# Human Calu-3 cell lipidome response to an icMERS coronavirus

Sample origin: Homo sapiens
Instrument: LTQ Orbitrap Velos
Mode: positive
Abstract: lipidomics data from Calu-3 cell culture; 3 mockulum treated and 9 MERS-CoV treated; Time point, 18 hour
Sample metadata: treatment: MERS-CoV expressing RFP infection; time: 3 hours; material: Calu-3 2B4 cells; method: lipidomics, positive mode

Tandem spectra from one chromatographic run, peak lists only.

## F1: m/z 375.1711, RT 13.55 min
MZ: 319.110 375.173 263.047
abundance: 100 59 47

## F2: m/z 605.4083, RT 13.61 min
MZ: 547.368 546.387 509.313 265.189 545.293 588.339
abundance: 100 22 8 8 2 2

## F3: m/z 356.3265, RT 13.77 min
MZ: 318.241 345.184 147.991
abundance: 100 15 14

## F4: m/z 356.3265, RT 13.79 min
MZ: 338.384 318.328 320.331 300.204 339.307 234.178 298.091 255.229 256.230 313.230 199.069 296.277 286.009 302.293 282.258 281.159 283.276 233.144 268.084 321.249 274.307 293.310 224.030 346.273 341.129 354.291 216.163 272.101 242.087 254.136 156.913 176.161 297.259 271.175 278.262 177.095
abundance: 100 68 35 33 32 24 16 16 14 12 11 11 10 9 9 8 8 7 7 6 6 6 6 6 6 5 5 5 4 4 4 4 4 4 4 3

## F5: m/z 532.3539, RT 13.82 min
MZ: 376.176 432.238 375.173 488.301 431.234 195.003 339.290 320.112 319.111 487.299 128.953
abundance: 100 99 47 38 28 17 9 3 2 2 2

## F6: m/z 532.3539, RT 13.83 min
MZ: 488.325 432.227 487.423 516.427 431.337 194.917 515.455
abundance: 100 23 16 9 7 4 3

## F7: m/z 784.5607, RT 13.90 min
MZ: 767.477 297.309 766.429 296.334 207.993 298.326 487.322 725.491 577.664 599.556 726.592 724.669 699.268 279.222 678.597 684.681 655.305 740.974 602.975 700.499 686.870 280.239 697.566 184.071 743.315 440.302 661.684 413.147 644.431 737.452 261.236 768.594 728.270 585.428 528.441 527.821
abundance: 100 86 63 57 49 49 42 40 36 24 22 19 19 17 17 17 16 16 15 15 13 13 12 11 10 10 10 10 9 9 9 8 8 8 8 8

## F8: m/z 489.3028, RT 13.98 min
MZ: 433.275 432.332 377.189 376.228 472.374 431.448
abundance: 100 31 13 7 4 3

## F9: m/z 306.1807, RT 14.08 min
MZ: 289.242 223.042 288.229 222.141 271.222 250.275 210.185 183.095 224.140 184.173 220.904 205.134 246.146 278.274 151.047 236.211 149.173 270.229 191.104 139.050 218.187 212.266 265.111 201.214 261.195 193.098 264.192 240.227 204.236 247.253 137.035 189.177 138.032 123.148 211.126 163.162
abundance: 100 53 42 35 34 13 8 8 8 7 6 6 6 5 5 5 5 4 4 4 4 3 3 3 3 3 3 3 3 3 2 2 2 2 2 2

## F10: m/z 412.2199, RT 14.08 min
MZ: 355.150 356.158 412.221 313.153 257.090 298.080 271.093 328.164
abundance: 100 54 22 18 6 4 3 2

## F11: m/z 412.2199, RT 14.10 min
MZ: 356.152 355.156 369.211 313.182 357.209 352.273 394.422
abundance: 100 36 12 10 6 3 3

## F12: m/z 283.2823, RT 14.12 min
MZ: 266.220 248.179 265.204 247.292 227.221 163.130 170.177 178.084 151.123 142.113 199.211 211.044 128.057 171.101
abundance: 100 48 28 9 3 3 3 3 2 2 2 2 2 2

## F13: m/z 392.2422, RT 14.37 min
MZ: 308.187 307.184 392.245 306.181 222.122 223.127 302.876 387.792 201.172
abundance: 100 55 49 21 3 2 2 2 2

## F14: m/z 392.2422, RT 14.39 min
MZ: 374.256 308.151 307.161 290.146 306.162 309.133 289.142 364.253 375.241
abundance: 100 84 49 18 17 9 6 4 3

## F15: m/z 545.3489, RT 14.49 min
MZ: 527.351 528.453 485.275 484.217 266.162 461.042 501.293 405.462 502.886 487.193 402.045 481.112 483.010 207.976 517.746 400.291 499.503 486.239 473.925 510.530 426.947 513.387 509.094 441.416 339.334 472.446 345.286 320.243 286.172 291.254 336.317 459.379 471.221 440.280 447.350 385.340
abundance: 100 49 42 27 27 22 18 15 14 14 11 11 11 11 11 10 10 9 9 9 9 9 8 8 8 8 7 7 7 7 6 6 6 6 6 6

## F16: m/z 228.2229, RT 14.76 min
MZ: 211.142 193.120 210.147 192.152 191.228 158.182
abundance: 100 38 14 7 7 2

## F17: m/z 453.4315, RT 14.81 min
MZ: 227.195 226.222 228.208 435.404 312.284 436.442 395.252 393.272 370.992 372.252 379.297 311.317 417.394 211.174 282.269 368.231 309.333 407.310
abundance: 100 61 57 25 16 14 9 7 4 4 3 3 2 2 2 2 2 2

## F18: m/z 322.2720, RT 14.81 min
MZ: 322.271 305.248
abundance: 100 1

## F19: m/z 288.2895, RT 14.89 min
MZ: 288.286 106.022 270.281 271.227 88.059 227.237 260.254 246.131 253.210 218.255 242.208 272.234 229.263 245.248 169.207 230.105 205.181 203.172 228.233 201.119 161.041 105.013 177.127 149.109 189.209 247.971 181.138 140.015 222.232 174.087 166.180 188.057 254.276 225.156 178.191 144.981
abundance: 100 72 25 19 14 14 8 4 4 4 4 4 4 3 3 3 3 3 3 2 2 2 2 2 2 2 2 2 2 2 2 2 2 1 1 1

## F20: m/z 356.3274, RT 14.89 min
MZ: 320.256 271.184 227.128 286.009 231.080 232.079 121.065 267.998 339.948
abundance: 100 8 6 5 4 4 4 3 2

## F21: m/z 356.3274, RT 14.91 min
MZ: 320.260 339.257 227.065 338.192 271.175 296.296 282.213 298.920 318.050 300.198 315.032 267.951 281.253 285.939
abundance: 100 37 23 14 8 5 5 5 4 4 4 3 3 2

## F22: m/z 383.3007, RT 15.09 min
MZ: 365.288 271.156 324.210 323.328 251.215 366.190 261.159 320.262 309.240 347.212 327.062 247.196 267.264 325.194 149.025 295.201 181.096 163.168 165.062 233.111 177.127 355.315 338.887 195.051 319.183 298.223 345.331 341.395 183.032 330.210 137.065 311.308 253.162 211.077 199.155 271.888
abundance: 100 36 35 32 32 31 30 25 21 14 12 11 11 10 10 9 8 7 6 6 6 6 6 5 5 5 5 5 5 5 5 4 4 4 4 4

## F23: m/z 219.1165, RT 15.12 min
MZ: 91.062 201.064 149.077 177.955 140.939 134.961 191.136 162.957 202.067 109.071 137.051 176.083 145.136 158.986 177.209 97.091 161.044 165.157 123.107 196.024 81.042 173.105 111.137 93.007 183.124 94.861 121.163 87.108
abundance: 100 75 54 50 49 47 32 32 23 23 22 20 17 17 16 13 9 9 9 9 7 7 6 6 6 5 4 2

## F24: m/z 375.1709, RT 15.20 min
MZ: 319.110 375.173 263.047
abundance: 100 95 24

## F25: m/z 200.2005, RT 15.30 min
MZ: 200.201 102.091
abundance: 100 1

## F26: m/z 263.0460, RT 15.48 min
MZ: 263.047 245.227 183.081 109.101 95.085 123.117 165.070
abundance: 100 3 2 1 1 1 1

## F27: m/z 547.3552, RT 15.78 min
MZ: 530.462 505.307 487.313 529.378 208.006 489.653
abundance: 100 19 18 16 7 2

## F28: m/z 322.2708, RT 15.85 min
MZ: 305.261 304.302 303.376 287.313 198.175 262.312 286.246 266.066 238.195 261.289 265.154 193.181 263.252 235.206 276.114 294.351 177.188 245.257 285.295 189.239 170.159 111.076 191.140 203.257 280.233 182.219 139.038
abundance: 100 67 29 13 12 9 8 7 7 6 5 5 5 4 4 4 4 4 3 3 3 3 3 3 3 3 3

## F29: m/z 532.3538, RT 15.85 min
MZ: 375.173 431.235 487.298 532.354 319.110
abundance: 100 85 30 26 3

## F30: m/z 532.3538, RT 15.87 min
MZ: 487.377 431.288 532.354 486.747
abundance: 100 24 21 7

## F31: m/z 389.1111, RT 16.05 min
MZ: 333.056 371.294 372.260 345.287 256.177 269.210 353.351 354.303 325.221 329.350 343.225 366.894 222.924 291.223 167.072 332.135 247.170 146.984 347.196 165.073 251.172 357.158 249.097 257.305 261.273 203.215 270.224 362.196 265.132 304.305 149.079 105.103 323.221 330.218 196.023 348.061
abundance: 100 96 39 22 16 15 15 13 12 10 10 9 9 8 8 8 8 8 7 7 7 7 6 6 6 6 6 5 5 5 5 5 5 4 4 4

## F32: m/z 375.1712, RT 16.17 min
MZ: 319.110 375.173 263.047
abundance: 100 59 46

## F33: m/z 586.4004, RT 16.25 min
MZ: 487.323 526.298 568.617 545.335 431.388 569.513 563.293 530.248 387.313 544.395 529.368 350.195 525.419 539.983 512.528 527.437 551.484 498.995 294.185 474.492 556.372 567.560 550.264 577.975 284.328 397.346 463.812 504.330 528.580 566.581 438.416 531.407 454.512 355.428
abundance: 100 60 36 21 15 15 10 10 9 6 5 4 4 4 3 3 3 3 3 3 3 3 3 3 3 3 3 2 2 2 2 2 2 2

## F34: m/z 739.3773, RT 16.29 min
MZ: 545.351 252.999 641.556 531.380 721.521 488.543 722.442 487.534 636.250 681.560 442.837 509.436 683.315 695.074 713.414 489.455 661.619 184.072 650.397 598.731 510.370 628.305 709.139 551.335 473.706 444.385 667.638 655.387 441.691 409.416 693.618 663.530 679.457 426.396 703.581 320.651
abundance: 100 26 18 18 16 14 12 9 8 8 7 7 7 7 7 6 5 5 5 5 5 5 5 5 5 4 4 4 4 4 4 4 4 4 4 3

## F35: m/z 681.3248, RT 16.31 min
MZ: 194.987 663.522 664.614 623.410 621.141 673.031 294.213 496.540
abundance: 100 13 8 5 4 3 3 3

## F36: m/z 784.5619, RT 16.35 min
MZ: 298.227 766.597 728.674 767.574 487.457 280.244 245.250 599.698 263.226 281.350 699.021 207.954 577.784 727.928 697.586 740.227 725.626 686.733 724.407 427.360 484.805 765.036 700.502
abundance: 100 58 29 12 11 8 5 5 5 5 4 4 4 4 3 3 2 2 2 2 2 2 2

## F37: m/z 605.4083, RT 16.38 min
MZ: 547.427 546.387 587.536 267.221 509.333 588.469 247.221 545.417 561.406 321.347 531.663 569.632 135.091
abundance: 100 21 13 7 6 6 5 5 5 4 4 3 2

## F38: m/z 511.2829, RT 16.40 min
MZ: 502.856 493.315 455.370 494.284 454.375 451.291 339.374 475.414 453.346 174.188 311.195 379.438 481.204 184.226 315.329 449.219 433.108 186.046 238.225 437.459 227.234 305.223 371.270 428.735 395.432 247.246 435.159 281.231 494.897 215.206 290.107 252.250 469.333 341.106 298.167 283.232
abundance: 100 93 65 56 44 34 31 29 26 20 19 18 17 13 12 12 11 11 11 10 10 10 10 10 10 10 10 9 9 9 9 9 9 8 8 7

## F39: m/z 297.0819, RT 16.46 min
MZ: 281.028 279.170 280.212 219.066 261.185 262.250 251.110 225.194 181.110 234.204 167.135 243.223 244.269 205.107 169.030 137.009 140.986 237.151 109.091
abundance: 100 81 32 24 8 8 4 4 3 3 3 3 3 2 2 2 2 2 2

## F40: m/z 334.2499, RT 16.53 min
MZ: 280.262 92.036 215.787 290.059 178.843 317.274 106.066
abundance: 100 69 69 63 62 62 58
